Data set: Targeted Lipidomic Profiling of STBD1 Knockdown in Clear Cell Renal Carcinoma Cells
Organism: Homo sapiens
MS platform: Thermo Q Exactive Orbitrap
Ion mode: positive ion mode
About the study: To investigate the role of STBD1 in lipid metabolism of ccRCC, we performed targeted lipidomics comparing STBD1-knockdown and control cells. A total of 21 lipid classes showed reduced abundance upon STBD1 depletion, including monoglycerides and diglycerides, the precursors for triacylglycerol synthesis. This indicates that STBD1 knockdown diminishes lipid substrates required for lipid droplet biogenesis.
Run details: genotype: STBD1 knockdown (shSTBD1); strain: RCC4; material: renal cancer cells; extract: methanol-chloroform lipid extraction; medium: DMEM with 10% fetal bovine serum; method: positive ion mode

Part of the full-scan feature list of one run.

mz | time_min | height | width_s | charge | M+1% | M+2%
1393.4010 | 15.98 | 3.2e5 | 5 | - | - | -
1381.3847 | 15.98 | 2.8e5 | 5 | - | - | -
1395.3994 | 15.98 | 1.9e5 | 5 | - | - | -
841.6688 | 15.98 | 1.9e5 | 6 | 1 | 68 | -
998.8169 | 15.98 | 1.5e5 | 8 | 1 | 62 | -
589.5193 | 15.98 | 1.3e5 | 8 | 1 | 43 | -
862.7862 | 15.98 | 1.2e5 | 9 | 1 | 52 | -
1024.8336 | 15.98 | 1.2e5 | 6 | 1 | 55 | -
917.7007 | 15.98 | 1.0e5 | 14 | - | - | -
904.8328 | 15.98 | 9.6e4 | 9 | 1 | 52 | -
1445.0276 | 15.98 | 7.8e4 | 9 | - | - | -
1466.0072 | 15.98 | 6.6e4 | 8 | 1 | 62 | -
540.4475 | 15.98 | 6.6e4 | 111 | 1 | 38 | -
1004.7760 | 15.98 | 6.4e4 | 16 | - | - | -
1003.7728 | 15.98 | 6.1e4 | 19 | - | - | -
766.5811 | 15.98 | 5.4e4 | 88 | - | - | -
483.4087 | 15.98 | 4.9e4 | 50 | - | - | -
930.7900 | 15.98 | 4.6e4 | 11 | - | - | -
1444.0262 | 15.98 | 4.2e4 | 11 | - | - | -
891.8203 | 15.98 | 4.2e4 | 9 | - | - | -
258.2790 | 15.98 | 2.9e4 | 63 | - | - | -
877.8053 | 15.98 | 2.6e4 | 6 | - | - | -
867.6840 | 16.00 | 1.1e5 | 10 | 1 | 59 | -
752.5641 | 16.00 | 3.7e4 | 24 | - | - | -
281.2110 | 16.00 | 3.6e4 | 29 | - | - | -
341.2685 | 16.00 | 2.8e4 | 17 | - | - | -
562.4026 | 16.00 | 2.5e4 | 42 | - | - | -
453.3976 | 16.00 | 2.4e4 | 53 | - | - | -
893.6999 | 16.05 | 1.1e5 | 8 | - | - | -
736.5495 | 16.05 | 1.1e5 | 6 | - | - | -
425.1976 | 16.05 | 1.0e5 | 150 | - | - | -
930.8467 | 16.05 | 7.1e4 | 10 | 1 | 62 | -
941.7569 | 16.05 | 7.1e4 | 13 | 1 | 66 | -
889.7258 | 16.05 | 7.0e4 | 18 | 1 | 59 | -
485.4679 | 16.05 | 3.6e4 | 30 | - | - | -
219.2105 | 16.05 | 3.3e4 | 38 | - | - | -
225.1846 | 16.05 | 2.5e4 | 30 | - | - | -
298.2737 | 16.05 | 2.5e4 | 18 | - | - | -
342.3085 | 16.05 | 2.1e4 | 11 | - | - | -
1475.0688 | 16.08 | 3.8e5 | 8 | 1 | 69 | 35
1458.0425 | 16.08 | 2.8e5 | 8 | 1 | 102 | 40
1406.0121 | 16.08 | 2.5e5 | 8 | 1 | 79 | 37
910.7864 | 16.08 | 2.1e5 | 8 | 1 | 88 | -
1480.0255 | 16.08 | 2.0e5 | 11 | 1 | 93 | 49
1432.0267 | 16.08 | 2.0e5 | 8 | 1 | 81 | 40
1423.0382 | 16.08 | 2.0e5 | 8 | 1 | 93 | 43
1449.0533 | 16.08 | 1.7e5 | 8 | 1 | 89 | 43
1427.9940 | 16.08 | 1.6e5 | 8 | 1 | 77 | -
936.8019 | 16.08 | 1.6e5 | 8 | 1 | 90 | -
526.4318 | 16.08 | 1.4e5 | 81 | - | - | -
884.7703 | 16.08 | 1.2e5 | 11 | 1 | 75 | -
915.7418 | 16.08 | 1.2e5 | 8 | 1 | 57 | -
1455.0129 | 16.08 | 1.0e5 | 8 | - | - | -
914.8181 | 16.08 | 9.6e4 | 8 | 1 | 72 | -
1449.9743 | 16.08 | 8.4e4 | 8 | 1 | 67 | -
956.8642 | 16.08 | 7.7e4 | 8 | - | - | -
942.8488 | 16.08 | 7.6e4 | 7 | 1 | 65 | -
1476.9943 | 16.08 | 6.7e4 | 10 | - | - | -
392.2875 | 16.08 | 5.1e4 | 24 | - | - | -
488.3009 | 16.08 | 4.8e4 | 50 | - | - | -
302.3053 | 16.08 | 4.6e4 | 35 | - | - | -
540.5354 | 16.08 | 4.2e4 | 13 | - | - | -
372.3471 | 16.08 | 3.7e4 | 35 | - | - | -
928.8294 | 16.08 | 3.6e4 | 10 | - | - | -
571.4614 | 16.08 | 3.6e4 | 99 | - | - | -
432.2383 | 16.08 | 3.0e4 | 29 | - | - | -
328.2563 | 16.08 | 2.9e4 | 11 | - | - | -
371.2428 | 16.08 | 2.5e4 | 55 | - | - | -
953.7574 | 16.11 | 4.8e5 | 6 | 1 | 70 | -
1000.8328 | 16.11 | 3.2e5 | 6 | 1 | 60 | 34
782.7235 | 16.11 | 3.1e5 | 8 | 1 | 49 | -
874.9428 | 16.11 | 2.9e5 | 5 | - | - | -
975.8192 | 16.11 | 1.9e5 | 15 | - | - | -
787.6788 | 16.11 | 1.7e5 | 8 | 1 | 49 | -
1005.7886 | 16.11 | 1.5e5 | 6 | 1 | 58 | -
964.8326 | 16.11 | 1.4e5 | 10 | - | - | -
943.7159 | 16.11 | 1.3e5 | 5 | 1 | 64 | -
1026.8483 | 16.11 | 1.2e5 | 8 | 1 | 90 | 46
1502.0042 | 16.11 | 1.2e5 | 8 | 1 | 80 | 48
969.7319 | 16.11 | 7.9e4 | 7 | 1 | 62 | -
1006.8796 | 16.11 | 7.9e4 | 10 | 1 | 91 | -
339.2893 | 16.11 | 7.2e4 | 15 | - | - | -
963.8174 | 16.11 | 6.5e4 | 11 | - | - | -
829.6681 | 16.11 | 6.1e4 | 6 | - | - | -
576.4182 | 16.11 | 5.0e4 | 47 | - | - | -
962.8168 | 16.11 | 4.8e4 | 15 | - | - | -
1471.9571 | 16.11 | 4.5e4 | 8 | - | - | -
1401.9800 | 16.11 | 3.1e4 | 8 | - | - | -
265.2524 | 16.11 | 3.0e4 | 53 | - | - | -
563.5039 | 16.11 | 2.9e4 | 16 | - | - | -
839.7101 | 16.14 | 4.8e5 | 8 | 1 | 58 | 17
813.6945 | 16.14 | 4.7e5 | 6 | 1 | 51 | 17
1523.9867 | 16.14 | 6.4e4 | 13 | 1 | 106 | -
243.9413 | 16.14 | 2.2e4 | 13 | - | - | -
1454.4032 | 16.16 | 2.8e5 | 5 | - | - | -
391.2842 | 16.16 | 1.4e5 | 80 | - | - | -
239.2247 | 16.16 | 7.6e4 | 126 | - | - | -
272.9696 | 16.16 | 5.9e4 | 80 | - | - | -
377.3260 | 16.16 | 4.8e4 | 26 | - | - | -
439.3823 | 16.16 | 3.9e4 | 58 | - | - | -
